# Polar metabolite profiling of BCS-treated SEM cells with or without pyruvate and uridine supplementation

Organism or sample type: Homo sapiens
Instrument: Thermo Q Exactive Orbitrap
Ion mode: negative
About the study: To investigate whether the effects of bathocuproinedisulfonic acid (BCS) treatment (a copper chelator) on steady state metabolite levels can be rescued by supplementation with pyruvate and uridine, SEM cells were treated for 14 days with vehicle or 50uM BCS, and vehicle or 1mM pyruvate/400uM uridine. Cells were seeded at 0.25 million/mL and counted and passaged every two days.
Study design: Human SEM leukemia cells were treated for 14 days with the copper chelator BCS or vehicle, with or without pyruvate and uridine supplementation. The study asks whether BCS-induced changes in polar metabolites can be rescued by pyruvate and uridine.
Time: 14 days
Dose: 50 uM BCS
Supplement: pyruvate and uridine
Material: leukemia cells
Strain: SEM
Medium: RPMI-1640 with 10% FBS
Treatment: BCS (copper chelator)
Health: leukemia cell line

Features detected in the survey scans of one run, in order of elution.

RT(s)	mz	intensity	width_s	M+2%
455	487.094	8.8e4	21	-
455	131.024	6.7e4	27	-
455	407.047	5.9e4	21	-
456	206.031	1.1e6	32	-
456	235.170	1.1e5	50	-
456	163.062	9.5e4	50	-
456	191.010	6.3e4	6	-
456	313.004	6.1e4	35	-
458	112.988	5.4e5	5	-
458	401.058	4.3e5	47	-
458	784.155	1.4e5	11	-
458	170.994	1.2e5	20	-
458	81.046	6.9e4	42	-
458	299.044	6.9e4	53	-
458	348.029	5.5e4	29	-
459	143.108	8.9e5	6	-
459	87.045	3.8e5	144	-
459	93.034	2.0e5	53	-
459	162.041	2.0e5	42	-
459	371.066	1.5e5	50	-
459	169.087	1.0e5	53	-
459	127.040	8.6e4	23	-
459	92.025	5.8e4	30	-
461	99.045	7.0e4	32	-
461	182.995	6.0e4	11	-
461	405.060	5.9e4	14	-
461	111.045	5.6e4	14	-
462	87.009	1.2e6	41	-
462	145.014	6.3e5	47	-
462	229.986	1.9e5	3	-
462	274.000	1.7e5	4	-
462	586.992	1.6e5	3	-
462	172.958	1.3e5	36	-
462	260.993	1.3e5	3	-
462	407.064	1.2e5	20	-
462	197.978	1.2e5	29	-
462	276.987	1.1e5	4	-
462	149.010	1.1e5	50	-
462	625.951	1.0e5	8	-
462	584.976	1.0e5	4	-
462	197.978	9.1e4	24	-
462	153.019	6.6e4	14	-
462	228.013	6.2e4	3	-
462	169.051	5.9e4	27	-
464	347.026	3.4e5	32	-
464	193.072	1.4e5	15	-
464	390.982	1.2e5	31	-
464	125.024	7.4e4	20	-
464	200.174	6.6e4	45	-
464	100.986	5.9e4	35	-
464	173.118	5.8e4	18	-
465	323.062	2.5e5	23	-
465	279.233	5.7e4	44	-
466	223.028	2.6e5	50	-
466	158.127	1.3e5	71	-
466	243.051	1.2e5	27	-
466	177.092	9.8e4	32	-
466	210.034	9.6e4	38	-
466	135.971	9.5e4	50	-
466	423.070	5.7e4	29	-
467	112.988	5.8e5	9	-
467	259.046	1.6e5	41	-
467	185.155	1.2e5	56	-
467	131.071	8.7e4	26	-
467	93.001	8.2e4	45	-
467	398.058	7.5e4	5	-
467	382.035	5.8e4	22	-
467	130.999	5.6e4	29	-
468	404.044	9.8e4	26	-
468	249.171	6.6e4	35	-
469	297.047	4.7e5	50	-
469	74.991	2.0e5	50	-
469	298.047	9.9e4	45	-
469	161.046	7.7e4	24	-
469	245.043	6.8e4	8	-
469	271.949	6.7e4	11	-
469	342.045	6.5e4	21	-
469	133.087	6.3e4	48	-
469	241.145	5.9e4	33	-
469	201.077	5.4e4	18	-
470	419.988	8.3e4	30	-
470	272.944	1.1e6	11	2
470	379.069	2.4e5	17	-
470	364.053	1.9e5	25	-
470	80.917	1.4e5	6	-
470	78.919	1.2e5	8	-
470	197.996	1.2e5	24	-
470	157.051	1.1e5	101	-
470	397.080	9.9e4	13	-
470	166.040	9.7e4	47	-
470	325.998	9.2e4	13	-
470	199.134	7.9e4	39	-
470	409.026	7.2e4	21	-
472	270.946	1.2e6	9	-
472	427.054	2.0e5	30	-
472	422.004	1.4e5	29	-
472	578.931	1.0e5	11	-
472	129.030	9.0e4	62	-
472	505.064	8.8e4	19	-
472	183.103	8.7e4	36	-
472	386.035	7.5e4	18	-
472	379.015	6.8e4	32	-
472	220.147	5.9e4	6	-
473	403.061	2.0e5	16	-
473	426.071	1.4e5	21	-
473	402.061	7.2e4	25	-
473	331.049	5.9e4	27	-
473	306.985	1.2e6	3	9
473	396.961	1.0e6	3	-
473	364.991	9.0e5	3	-
473	365.993	5.1e5	27	6
473	382.063	3.1e5	26	-
473	259.985	2.0e5	3	-
473	259.977	1.5e5	12	-
473	201.041	1.5e5	30	-
473	229.987	1.4e5	4	-
473	92.022	1.3e5	50	-
473	274.000	1.3e5	4	-
473	260.992	9.0e4	5	-
473	151.997	8.6e4	12	-
473	123.902	8.0e4	9	-
473	253.093	7.7e4	8	-
473	297.883	6.0e4	18	-
475	96.977	1.0e5	50	-
475	295.885	9.8e4	17	-
475	113.061	7.9e4	21	-
475	135.045	7.3e4	47	-
475	207.015	5.7e4	29	-
476	351.074	1.7e5	14	-
476	197.996	1.1e5	6	-
476	344.977	7.6e4	17	-
476	159.103	6.6e4	12	-
478	145.014	1.0e6	15	-
478	143.108	8.3e5	17	-
478	247.994	1.4e5	9	-
478	179.056	1.3e5	21	-
478	86.025	1.2e5	18	-
479	362.041	9.2e5	14	-
479	380.052	4.5e5	14	-
479	378.049	3.7e5	15	-
479	362.054	3.2e5	15	-
479	477.069	1.5e5	14	-
479	379.033	1.0e5	14	-
479	111.020	9.2e4	14	-
479	305.051	8.5e4	6	-
479	399.042	6.9e4	22	-
479	327.047	6.5e4	8	-
479	350.078	5.9e4	11	-
480	395.065	7.7e4	15	-
481	112.988	7.1e5	11	-
481	380.065	4.5e5	14	-
481	76.970	2.7e5	54	-
481	361.058	1.0e5	15	-
481	433.080	8.2e4	17	-
481	183.013	6.7e4	29	-
481	248.079	5.6e4	5	-
482	335.001	7.9e4	6	-
482	419.068	1.1e5	42	-
482	173.093	8.4e4	11	-
482	138.015	5.6e4	8	-
483	353.009	1.3e5	10	-
483	287.052	1.2e5	11	-
484	377.034	1.4e5	15	-
484	393.049	1.4e5	12	-
484	258.023	1.3e5	6	-
484	377.053	1.3e5	14	-
484	459.025	8.7e4	9	-
484	118.015	6.9e4	51	-
484	421.044	6.1e4	12	-
485	305.024	2.3e5	8	-
485	117.019	8.7e5	50	-
485	349.014	5.5e5	9	-
485	160.992	2.3e5	17	-
485	315.034	1.7e5	15	-
485	226.985	1.4e5	12	-
485	359.048	7.8e4	8	-
485	134.865	6.6e4	15	-
485	297.023	6.4e4	5	-
485	378.014	5.6e4	11	-
487	365.054	5.0e5	18	-
487	291.053	3.5e5	5	-
487	446.991	2.1e5	8	-
487	367.070	2.1e5	6	-
487	345.027	1.4e5	12	-
487	397.008	9.8e4	7	-
487	394.009	8.4e4	15	-
487	366.074	7.5e4	6	-
487	321.064	6.9e4	18	-
487	331.053	6.7e4	9	-
487	474.986	5.5e4	6	-
487	369.014	4.3e5	9	-
487	197.808	3.8e5	29	-
487	167.021	3.4e5	11	-
487	266.998	2.1e5	10	-
487	199.805	2.0e5	20	-
487	220.983	1.9e5	9	-
487	257.042	1.4e5	6	-
487	116.983	1.3e5	39	-
487	290.057	1.0e5	4	-
487	200.020	9.7e4	12	-
